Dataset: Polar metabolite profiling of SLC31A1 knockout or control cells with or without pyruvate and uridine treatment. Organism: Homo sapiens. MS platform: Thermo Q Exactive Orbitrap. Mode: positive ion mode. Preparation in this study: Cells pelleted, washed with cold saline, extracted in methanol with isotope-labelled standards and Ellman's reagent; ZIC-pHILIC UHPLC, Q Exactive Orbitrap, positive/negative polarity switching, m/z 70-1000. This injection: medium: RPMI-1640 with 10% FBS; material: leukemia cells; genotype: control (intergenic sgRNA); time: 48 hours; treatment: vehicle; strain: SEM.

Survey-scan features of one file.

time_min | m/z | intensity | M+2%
17.77 | 815.744 | 1.6e5 | -
17.77 | 292.908 | 1.5e5 | -
17.77 | 888.734 | 1.5e5 | -
17.77 | 927.282 | 1.5e5 | -
17.77 | 213.110 | 1.4e5 | -
17.77 | 70.315 | 1.1e5 | -
17.77 | 77.642 | 1.0e5 | -
17.80 | 111.092 | 3.5e5 | -
17.80 | 907.774 | 2.9e5 | -
17.80 | 896.280 | 2.7e5 | -
17.80 | 315.905 | 1.5e5 | -
17.80 | 750.294 | 1.3e5 | -
17.80 | 88.978 | 1.3e5 | -
17.82 | 128.941 | 3.5e5 | -
17.82 | 528.887 | 1.9e5 | -
17.82 | 79.647 | 1.6e5 | -
17.82 | 907.271 | 1.6e5 | -
17.82 | 697.316 | 1.6e5 | -
17.82 | 208.933 | 1.5e5 | -
17.82 | 70.753 | 1.4e5 | -
17.82 | 98.309 | 1.2e5 | -
17.82 | 168.887 | 1.2e5 | -
17.82 | 100.751 | 8.0e4 | -
17.84 | 972.716 | 3.6e5 | -
17.84 | 509.849 | 3.6e5 | -
17.84 | 633.847 | 3.3e5 | -
17.84 | 897.752 | 3.2e5 | -
17.84 | 812.299 | 2.9e5 | -
17.84 | 637.792 | 2.8e5 | -
17.84 | 404.885 | 2.8e5 | -
17.84 | 526.831 | 2.7e5 | -
17.84 | 488.869 | 2.6e5 | -
17.84 | 274.890 | 2.6e5 | -
17.84 | 601.846 | 2.5e5 | -
17.84 | 572.803 | 2.3e5 | -
17.84 | 870.694 | 2.3e5 | -
17.84 | 823.291 | 2.3e5 | -
17.84 | 302.904 | 2.2e5 | -
17.84 | 72.758 | 2.1e5 | -
17.84 | 770.306 | 2.0e5 | -
17.84 | 115.123 | 2.0e5 | -
17.84 | 824.761 | 1.9e5 | -
17.84 | 666.319 | 1.8e5 | -
17.84 | 686.323 | 1.6e5 | -
17.84 | 123.055 | 1.6e5 | -
17.84 | 88.978 | 1.5e5 | -
17.84 | 528.850 | 1.4e5 | -
17.84 | 994.698 | 1.4e5 | -
17.84 | 209.942 | 1.2e5 | -
17.84 | 340.712 | 1.1e5 | -
17.84 | 72.757 | 1.1e5 | -
17.84 | 84.532 | 9.1e4 | -
17.87 | 340.902 | 3.6e5 | -
17.87 | 583.808 | 2.8e5 | -
17.87 | 855.758 | 2.7e5 | -
17.87 | 234.822 | 2.6e5 | -
17.87 | 72.081 | 2.4e5 | -
17.87 | 835.752 | 2.4e5 | -
17.87 | 315.936 | 2.3e5 | -
17.87 | 539.848 | 2.2e5 | -
17.87 | 751.767 | 2.1e5 | -
17.87 | 274.790 | 2.1e5 | -
17.87 | 317.915 | 1.7e5 | -
17.87 | 398.839 | 1.5e5 | -
17.87 | 378.878 | 1.5e5 | -
17.89 | 813.770 | 3.9e5 | -
17.89 | 356.912 | 3.8e5 | -
17.89 | 250.949 | 3.8e5 | -
17.89 | 976.660 | 3.5e5 | -
17.89 | 572.849 | 3.5e5 | -
17.89 | 292.876 | 2.9e5 | -
17.89 | 739.309 | 2.7e5 | -
17.89 | 939.746 | 2.7e5 | -
17.89 | 969.270 | 2.1e5 | -
17.89 | 413.265 | 1.9e5 | -
17.89 | 960.252 | 1.9e5 | -
17.89 | 249.965 | 1.8e5 | -
17.89 | 70.315 | 1.6e5 | -
17.89 | 731.753 | 1.5e5 | -
17.89 | 73.196 | 1.5e5 | -
17.89 | 438.831 | 1.4e5 | -
17.89 | 408.868 | 1.2e5 | -
17.89 | 705.833 | 1.2e5 | -
17.89 | 210.943 | 9.9e4 | -
17.89 | 77.204 | 7.1e4 | -
17.92 | 625.784 | 3.7e5 | -
17.92 | 462.877 | 3.2e5 | -
17.92 | 667.790 | 3.2e5 | -
17.92 | 550.839 | 3.0e5 | -
17.92 | 711.750 | 2.3e5 | -
17.92 | 104.992 | 2.0e5 | -
17.92 | 718.828 | 1.7e5 | -
17.92 | 100.752 | 1.5e5 | -
17.92 | 803.280 | 1.3e5 | -
17.92 | 352.899 | 1.2e5 | -
17.92 | 688.297 | 1.2e5 | -
17.92 | 91.420 | 1.1e5 | -
17.94 | 848.712 | 3.2e5 | -
17.94 | 885.289 | 2.7e5 | -
17.94 | 678.764 | 2.6e5 | -
17.94 | 854.286 | 2.6e5 | -
17.94 | 843.295 | 1.9e5 | -
17.94 | 834.282 | 1.9e5 | -
17.94 | 638.793 | 1.9e5 | -
17.94 | 79.647 | 1.7e5 | -
17.94 | 759.315 | 1.6e5 | -
17.94 | 75.200 | 1.5e5 | -
17.94 | 793.759 | 1.5e5 | -
17.94 | 606.293 | 1.3e5 | -
17.94 | 761.287 | 1.3e5 | -
17.94 | 85.219 | 1.2e5 | -
17.94 | 217.104 | 1.0e5 | -
17.97 | 645.808 | 3.8e5 | -
17.97 | 561.826 | 3.7e5 | -
17.97 | 466.840 | 3.5e5 | -
17.97 | 603.819 | 3.4e5 | -
17.97 | 340.863 | 3.2e5 | -
17.97 | 889.740 | 2.5e5 | -
17.97 | 981.733 | 2.5e5 | -
17.97 | 938.275 | 2.0e5 | -
17.97 | 248.931 | 2.0e5 | -
17.97 | 274.787 | 1.9e5 | -
17.97 | 728.317 | 1.9e5 | -
17.97 | 421.900 | 1.9e5 | -
17.97 | 510.850 | 1.9e5 | -
17.97 | 358.880 | 1.5e5 | -
17.97 | 141.139 | 1.4e5 | -
17.97 | 70.754 | 1.4e5 | -
17.97 | 398.871 | 9.9e4 | -
17.97 | 80.085 | 7.5e4 | -
17.99 | 113.107 | 3.9e5 | -
17.99 | 709.778 | 2.9e5 | -
17.99 | 168.953 | 2.7e5 | -
17.99 | 594.803 | 2.4e5 | -
17.99 | 380.848 | 1.9e5 | -
17.99 | 781.297 | 1.9e5 | -
17.99 | 815.742 | 1.9e5 | -
17.99 | 721.774 | 1.8e5 | -
17.99 | 719.299 | 1.1e5 | -
17.99 | 86.974 | 9.5e4 | -
18.02 | 170.950 | 3.5e5 | -
18.02 | 896.282 | 2.5e5 | -
18.02 | 275.029 | 2.2e5 | -
18.02 | 783.771 | 1.7e5 | -
18.02 | 91.420 | 9.9e4 | -
18.04 | 678.808 | 2.1e5 | -
18.04 | 519.837 | 2.1e5 | -
18.04 | 930.758 | 1.2e5 | -
18.04 | 414.005 | 8.1e4 | -
18.06 | 128.969 | 2.7e5 | -
18.06 | 180.964 | 2.7e5 | -
18.06 | 123.055 | 2.2e5 | -
18.06 | 286.928 | 1.5e5 | -
18.06 | 484.895 | 1.5e5 | -
18.06 | 918.265 | 1.3e5 | -
18.06 | 226.905 | 1.0e5 | -
18.06 | 212.212 | 9.0e4 | -
18.09 | 128.973 | 1.9e5 | -
18.09 | 128.939 | 1.5e5 | -
18.09 | 235.016 | 1.4e5 | -
18.09 | 275.034 | 1.3e5 | -
18.09 | 199.181 | 1.1e5 | -
18.09 | 273.167 | 7.1e4 | -
18.11 | 132.066 | 3.2e5 | -
18.11 | 253.932 | 1.0e5 | -
18.11 | 312.907 | 8.4e4 | -
18.14 | 433.330 | 1.1e5 | -
18.16 | 420.318 | 1.2e5 | -
18.16 | 195.123 | 1.1e5 | -
18.16 | 788.783 | 9.7e4 | -
18.16 | 830.776 | 8.1e4 | -
18.16 | 142.967 | 8.1e4 | -
18.16 | 74.060 | 7.2e4 | -
18.19 | 123.055 | 1.8e5 | -
18.19 | 626.835 | 1.5e5 | -
18.19 | 736.745 | 1.3e5 | -
18.19 | 327.007 | 8.1e4 | -
18.19 | 96.044 | 5.1e4 | -
18.21 | 140.972 | 3.1e5 | -
18.21 | 922.746 | 1.7e5 | -
18.21 | 816.780 | 1.4e5 | -
18.21 | 194.118 | 1.1e5 | -
18.21 | 420.331 | 8.7e4 | -
18.21 | 944.722 | 7.5e4 | -
18.21 | 148.060 | 7.5e4 | -
18.21 | 970.657 | 6.8e4 | -
18.21 | 841.763 | 6.5e4 | -
18.21 | 315.174 | 5.0e4 | -
18.24 | 524.820 | 3.9e5 | -
18.24 | 608.802 | 3.0e5 | -
18.24 | 546.803 | 2.7e5 | -
18.24 | 608.776 | 2.4e5 | -
18.24 | 692.779 | 2.4e5 | -
18.24 | 838.758 | 2.1e5 | -
18.24 | 652.764 | 2.1e5 | -
18.24 | 714.762 | 2.0e5 | -
18.24 | 674.741 | 1.8e5 | -
18.24 | 436.840 | 1.6e5 | -
18.24 | 798.743 | 1.1e5 | -
18.24 | 780.711 | 8.7e4 | -
